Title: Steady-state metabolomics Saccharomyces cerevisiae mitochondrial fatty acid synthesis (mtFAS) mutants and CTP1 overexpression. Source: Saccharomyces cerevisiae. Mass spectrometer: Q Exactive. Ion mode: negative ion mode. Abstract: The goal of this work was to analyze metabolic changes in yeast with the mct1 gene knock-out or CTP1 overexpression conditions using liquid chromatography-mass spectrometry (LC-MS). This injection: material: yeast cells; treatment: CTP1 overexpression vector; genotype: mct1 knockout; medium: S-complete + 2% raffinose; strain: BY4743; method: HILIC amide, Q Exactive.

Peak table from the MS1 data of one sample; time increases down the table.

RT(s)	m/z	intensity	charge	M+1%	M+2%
754	281.088	1.2e7	1	13	-
754	125.025	8.7e6	-	-	-
754	379.065	4.0e6	-	-	-
755	153.017	5.4e6	-	-	-
755	543.153	3.8e6	-	-	-
755	461.068	1.2e7	-	-	-
755	299.015	7.2e6	-	-	-
755	190.973	4.9e6	-	-	-
755	208.983	4.8e6	-	-	-
755	679.004	3.8e6	-	-	-
755	131.035	1.2e7	1	9	-
755	305.088	7.4e6	1	16	-
755	95.014	3.6e6	-	-	-
755	149.046	6.2e6	-	-	-
756	303.069	7.8e6	-	-	-
756	261.059	4.0e6	-	-	-
756	423.111	3.8e6	-	-	-
757	260.025	8.6e6	1	27	-
757	166.975	1.3e7	-	-	-
757	287.077	3.2e6	-	-	-
757	111.009	4.0e6	-	-	-
758	205.035	9.2e6	-	-	-
759	322.044	7.8e6	1	13	-
759	198.918	9.1e6	-	-	-
759	111.009	8.4e6	-	-	-
759	178.973	6.4e6	-	-	-
760	275.125	1.1e7	-	-	-
760	257.114	5.5e6	1	16	-
760	455.152	4.6e6	1	18	-
760	173.009	1.6e7	1	8	2
760	111.009	1.0e7	-	-	-
760	469.167	5.2e6	1	20	-
761	289.033	9.8e6	1	8	3
761	141.017	1.0e7	-	-	-
764	456.136	1.4e7	1	18	4
764	178.884	7.7e6	-	-	-
764	196.895	6.3e6	-	-	-
765	412.146	3.1e6	-	-	-
765	604.070	9.0e6	-	-	-
766	428.140	3.4e6	1	18	-
766	356.999	4.1e6	-	-	-
767	112.012	3.3e6	-	-	-
767	378.981	1.5e7	-	-	-
767	519.052	1.4e7	1	14	4
767	160.962	3.9e6	-	-	-
767	168.991	3.6e6	-	-	-
767	356.990	3.5e6	-	-	-
767	541.034	4.8e6	1	15	6
768	199.001	7.4e6	-	-	-
768	191.026	5.9e6	1	10	-
768	462.066	6.9e6	1	18	-
769	230.530	8.3e6	2	17	-
769	168.999	3.1e6	-	-	-
769	721.098	8.4e6	1	21	-
769	448.004	3.2e6	1	15	-
769	683.141	3.1e6	1	26	-
770	623.121	1.2e7	1	27	9
770	239.016	1.0e7	-	-	-
770	87.009	8.8e6	-	-	-
770	129.020	7.5e6	-	-	-
770	482.614	3.9e6	-	-	-
770	525.143	6.9e6	1	19	-
770	120.013	4.2e6	-	-	-
770	275.017	3.1e6	-	-	-
770	645.186	9.9e6	1	26	7
770	571.148	4.7e6	1	32	-
770	631.171	3.1e6	1	32	-
771	368.059	8.9e6	-	-	-
771	743.186	8.4e6	1	31	14
771	191.027	4.3e6	-	-	-
772	689.155	3.5e6	-	-	-
772	567.161	5.0e6	1	33	-
773	968.761	3.8e6	-	-	-
773	504.151	1.0e7	1	12	-
773	633.208	4.9e6	-	-	-
773	504.204	4.0e6	-	-	-
774	554.122	7.6e6	1	30	-
774	113.025	5.3e6	-	-	-
774	542.139	3.5e6	-	-	-
774	591.178	6.1e6	-	-	-
774	125.792	5.6e6	-	-	-
774	101.025	5.6e6	-	-	-
774	504.135	5.2e6	-	-	-
775	540.142	9.2e6	-	-	-
775	111.929	6.3e6	-	-	-
775	658.231	3.6e6	-	-	-
775	579.177	3.8e6	-	-	-
775	547.170	4.2e6	-	-	-
775	632.204	1.7e7	-	-	-
775	541.135	1.6e7	-	-	-
776	426.084	1.0e7	-	-	-
776	612.148	7.7e6	-	-	-
776	577.161	3.9e6	-	-	-
776	507.170	4.4e6	-	-	-
776	647.204	3.2e6	-	-	-
776	503.212	7.0e6	-	-	-
776	605.194	3.3e6	-	-	-
776	304.061	3.3e6	-	-	-
776	427.075	7.1e6	-	-	-
777	503.193	1.4e7	-	-	-
777	305.069	6.0e6	-	-	-
777	503.223	3.9e6	-	-	-
777	83.014	3.4e6	-	-	-
777	636.198	3.8e6	-	-	-
778	402.994	1.2e7	1	13	-
778	96.960	7.8e6	-	-	-
778	89.025	6.5e6	-	-	-
778	119.035	3.2e6	-	-	-
779	71.014	4.0e6	-	-	-
779	113.025	1.0e7	-	-	-
779	143.035	8.5e6	-	-	-
779	925.244	7.0e6	2	70	-
779	421.075	4.4e6	-	-	-
779	179.056	1.1e7	-	-	-
779	96.960	1.0e7	-	-	-
780	161.046	7.8e6	-	-	-
780	843.157	5.0e6	1	28	-
780	725.229	1.7e7	1	28	-
780	305.088	3.5e6	-	-	-
780	83.014	3.1e6	-	-	-
781	287.077	1.7e7	-	-	-
781	101.025	1.0e7	-	-	-
781	125.025	8.3e6	-	-	-
781	241.012	6.2e6	-	-	-
781	96.960	1.2e7	-	-	-
781	87.009	5.8e6	-	-	-
781	85.030	5.5e6	1	8	-
781	191.027	3.5e6	-	-	-
782	402.011	7.5e6	-	-	-
782	71.014	4.6e6	-	-	-
782	134.028	3.7e6	-	-	-
782	505.988	6.9e6	-	-	-
783	87.009	5.9e6	-	-	-
784	341.109	1.6e7	1	13	3
784	323.098	6.5e6	-	-	-
784	134.047	6.5e6	-	-	-
785	96.960	1.6e7	-	-	-
785	439.087	7.3e6	-	-	-
786	482.961	3.6e6	-	-	-
786	176.936	4.5e6	-	-	-
787	442.017	1.4e7	1	12	3
787	130.088	3.4e6	-	-	-
789	125.025	7.9e6	-	-	-
791	101.025	8.6e6	-	-	-
794	96.960	1.7e7	-	-	-
794	665.215	8.3e6	1	29	-
797	141.020	3.3e6	-	-	-
798	133.015	3.1e6	-	-	-
798	196.895	3.0e6	-	-	-
798	78.959	1.6e7	-	-	-
798	96.960	1.5e7	-	-	-
799	96.970	1.7e7	-	-	-
800	78.959	1.6e7	-	-	-
801	96.960	1.3e7	-	-	-
802	178.884	3.6e6	-	-	-
804	78.959	1.5e7	-	-	-
805	96.970	1.4e7	-	-	-
806	96.960	1.1e7	-	-	-
807	202.120	3.5e6	-	-	-
807	78.959	1.2e7	-	-	-
810	78.959	1.2e7	-	-	-
812	85.030	3.3e6	-	-	-
812	96.970	1.2e7	-	-	-
814	665.215	8.4e6	1	26	8
815	78.959	1.1e7	-	-	-
815	96.960	8.7e6	-	-	-
816	96.970	1.2e7	-	-	-
816	78.959	1.0e7	-	-	-
817	96.960	7.8e6	-	-	-
818	96.970	1.1e7	-	-	-
819	96.960	7.7e6	-	-	-
820	78.959	9.6e6	-	-	-
820	438.102	5.8e6	-	-	-
821	96.970	1.1e7	-	-	-
823	78.959	9.3e6	-	-	-
823	85.030	3.6e6	-	-	-
826	96.970	1.0e7	-	-	-
827	134.048	3.4e6	-	-	-
827	78.959	9.1e6	-	-	-
830	78.959	8.9e6	-	-	-
831	78.959	8.6e6	-	-	-
831	96.960	6.7e6	-	-	-
834	78.959	7.4e6	-	-	-
834	469.204	3.9e6	1	21	-
835	96.960	5.9e6	-	-	-
836	664.231	1.4e7	1	27	8
836	134.047	3.2e6	-	-	-
837	96.960	5.8e6	-	-	-
839	96.970	8.5e6	-	-	-
840	78.959	7.7e6	-	-	-
840	96.960	6.0e6	-	-	-
841	78.959	7.6e6	-	-	-
845	96.970	7.9e6	-	-	-
845	78.959	7.4e6	-	-	-
845	96.960	5.9e6	-	-	-
846	96.970	7.9e6	-	-	-
846	78.959	7.3e6	-	-	-
847	130.088	3.7e6	-	-	-
847	96.960	5.9e6	-	-	-
848	96.970	8.0e6	-	-	-
849	78.959	7.2e6	-	-	-
850	96.960	5.7e6	-	-	-
853	96.970	7.6e6	-	-	-
853	78.959	7.1e6	-	-	-
855	78.959	6.7e6	-	-	-
857	96.960	5.2e6	-	-	-
857	78.959	6.6e6	-	-	-
858	96.960	5.2e6	-	-	-
860	78.959	6.8e6	-	-	-
867	78.959	6.1e6	-	-	-
868	96.960	4.6e6	-	-	-
869	78.959	6.0e6	-	-	-
872	78.959	6.2e6	-	-	-
873	96.970	6.4e6	-	-	-
875	96.960	4.4e6	-	-	-
878	96.970	6.2e6	-	-	-
878	78.959	5.7e6	-	-	-
878	78.959	5.2e6	-	-	-
881	78.959	5.5e6	-	-	-
883	96.970	6.3e6	-	-	-
884	78.959	4.9e6	-	-	-
886	96.970	5.8e6	-	-	-
886	96.960	3.9e6	-	-	-
888	96.970	5.9e6	-	-	-
889	78.959	5.2e6	-	-	-
890	96.970	5.9e6	-	-	-
891	78.959	5.3e6	-	-	-
893	96.970	6.0e6	-	-	-
895	96.960	3.6e6	-	-	-
897	78.959	5.4e6	-	-	-
897	96.960	3.6e6	-	-	-
900	96.970	6.1e6	-	-	-
904	96.970	6.2e6	-	-	-
905	96.970	6.6e6	-	-	-
905	78.959	5.6e6	-	-	-
910	78.959	6.1e6	-	-	-
910	96.970	7.0e6	-	-	-
912	96.970	6.6e6	-	-	-
913	96.970	7.1e6	-	-	-
913	96.960	3.1e6	-	-	-
914	78.959	6.2e6	-	-	-
915	217.003	3.9e6	-	-	-
917	78.959	6.2e6	-	-	-
919	96.970	7.4e6	-	-	-
919	78.959	5.7e6	-	-	-
921	78.959	6.5e6	-	-	-
922	470.207	6.0e6	-	-	-
923	154.062	4.1e6	-	-	-
924	307.151	1.0e7	-	-	-
925	145.092	4.2e6	-	-	-
925	174.108	1.6e7	-	-	-
926	145.092	6.2e6	-	-	-
926	132.086	8.8e6	1	3	-
927	521.327	1.1e7	-	-	-
927	347.216	1.0e7	-	-	-
927	619.305	3.5e6	1	26	-
927	156.078	1.8e7	-	-	-
927	174.102	4.0e6	1	9	-
927	445.193	4.0e6	1	15	-
927	96.970	9.8e6	-	-	-
927	145.105	6.2e6	-	-	-
928	369.198	3.9e6	1	16	-
928	695.439	3.2e6	-	-	-
929	147.103	3.5e6	-	-	-
929	271.081	4.3e6	-	-	-
930	154.062	5.1e6	-	-	-
930	478.168	3.2e6	-	-	-
931	111.009	4.1e6	-	-	-
931	145.093	7.5e6	-	-	-
931	145.093	7.2e6	-	-	-
932	131.087	7.4e6	-	-	-
933	132.030	3.7e6	-	-	-
933	96.970	8.7e6	-	-	-
934	111.009	5.5e6	-	-	-
935	173.094	4.2e6	-	-	-
935	111.009	6.2e6	-	-	-
935	145.094	5.7e6	-	-	-
938	133.014	4.5e6	-	-	-
939	96.970	8.8e6	-	-	-
941	78.959	7.1e6	-	-	-
941	133.015	4.7e6	-	-	-
944	78.959	6.5e6	-	-	-
945	133.015	1.4e7	1	4	-
945	194.906	4.4e6	-	-	-
945	115.004	4.1e6	1	3	-
945	132.030	3.1e6	-	-	-
947	96.970	7.1e6	-	-	-
948	128.036	1.3e7	-	-	-
948	78.959	5.9e6	-	-	-
948	217.003	4.2e6	-	-	-
949	75.009	3.3e6	-	-	-
949	101.025	3.6e6	1	5	-
952	78.959	5.8e6	-	-	-
952	96.970	6.9e6	-	-	-
954	75.009	3.8e6	-	-	-
954	96.970	6.6e6	-	-	-
958	133.015	5.6e6	-	-	-
959	96.970	6.8e6	-	-	-
960	78.959	6.4e6	-	-	-
962	96.970	6.5e6	-	-	-
965	128.036	1.1e7	-	-	-
965	75.009	4.5e6	1	3	-
970	78.959	5.8e6	-	-	-
973	75.009	4.1e6	-	-	-
974	75.009	3.5e6	-	-	-
977	78.959	4.6e6	-	-	-
978	78.959	5.8e6	-	-	-
981	75.009	3.4e6	-	-	-
982	96.970	5.7e6	-	-	-
984	96.970	6.0e6	-	-	-
986	75.009	3.8e6	-	-	-
989	96.970	6.0e6	-	-	-
989	125.025	3.7e6	1	5	-
992	75.009	3.5e6	-	-	-
996	96.970	5.3e6	-	-	-
997	75.009	4.0e6	-	-	-
997	111.009	1.0e7	-	-	-
997	194.906	3.6e6	-	-	-
999	96.970	5.5e6	-	-	-
1000	78.959	5.2e6	-	-	-
1002	111.009	6.8e6	-	-	-
1002	96.970	5.3e6	-	-	-
1003	111.009	7.1e6	1	6	-
1003	96.970	5.0e6	-	-	-
1005	111.009	9.7e6	1	6	1
1005	194.906	3.9e6	-	-	-
1006	96.970	5.5e6	-	-	-
1009	75.009	3.7e6	-	-	-
1011	191.020	1.6e7	1	7	-
1013	75.009	3.8e6	-	-	-
1013	191.020	1.9e7	1	7	1
1013	96.970	5.5e6	-	-	-
1016	111.009	7.6e6	1	5	-
1016	78.959	5.6e6	-	-	-
1016	191.020	1.8e7	-	-	-
1017	111.009	6.6e6	-	-	-
1019	191.020	1.5e7	1	7	-
1020	111.009	7.3e6	1	5	-
1022	75.009	3.7e6	-	-	-
1023	191.020	1.9e7	1	7	-
1030	75.009	3.5e6	1	3	-
1031	217.003	3.8e6	1	7	-
1034	75.009	3.4e6	-	-	-
1035	96.970	5.6e6	-	-	-
1037	111.009	9.2e6	1	6	1
1037	194.906	3.6e6	-	-	-
1041	78.959	5.3e6	-	-	-
1047	78.959	5.4e6	-	-	-
1047	191.020	1.8e7	1	7	-
1048	191.020	1.7e7	1	7	-
1050	75.009	3.4e6	-	-	-
1052	78.959	6.0e6	-	-	-
1052	191.020	1.9e7	1	7	1
1052	111.009	8.8e6	1	5	1
1055	75.009	3.4e6	1	2	-
1056	191.020	1.6e7	-	-	-
1056	96.970	5.9e6	-	-	-
1058	75.009	3.8e6	-	-	-
1058	78.959	5.0e6	-	-	-
1058	78.959	3.2e6	-	-	-
1060	194.906	4.8e6	-	-	-
1062	75.009	3.6e6	-	-	-
1065	111.009	7.3e6	-	-	-
1065	201.026	4.2e6	-	-	-
1069	75.009	3.4e6	-	-	-
1070	191.020	1.7e7	1	7	1
1070	111.009	7.3e6	1	5	-
1070	194.906	5.3e6	-	-	-
1070	78.959	5.2e6	-	-	-
1073	194.906	5.9e6	-	-	-
1073	78.959	4.5e6	-	-	-
1075	78.959	4.6e6	-	-	-
1075	194.906	3.4e6	-	-	-
1076	191.020	1.3e7	1	7	-
1078	78.959	5.3e6	-	-	-
1078	191.020	1.5e7	1	7	2
1078	111.009	6.8e6	1	4	1
1078	194.906	6.2e6	-	-	-
1080	75.009	3.5e6	-	-	-
1081	96.970	5.4e6	-	-	-
1090	75.009	3.3e6	-	-	-
1091	191.020	9.6e6	1	7	-
1091	194.906	6.8e6	-	-	-
1091	96.970	5.2e6	-	-	-
1092	75.009	3.1e6	-	-	-
1096	96.970	5.1e6	-	-	-
1098	78.959	4.2e6	-	-	-
1099	194.906	9.7e6	-	-	-
1099	116.929	3.8e6	-	-	-
1103	75.009	3.7e6	-	-	-
1106	191.020	3.2e6	1	7	-
1108	75.009	3.3e6	1	3	-
1109	78.959	3.9e6	-	-	-
1114	96.970	4.0e6	-	-	-
1114	78.959	3.5e6	-	-	-
1115	78.959	3.5e6	-	-	-
1116	96.970	3.9e6	-	-	-
1121	116.929	7.9e6	-	-	-
1121	134.895	7.5e6	1	1	31
1124	96.970	3.4e6	-	-	-
1135	134.895	3.7e6	-	-	-
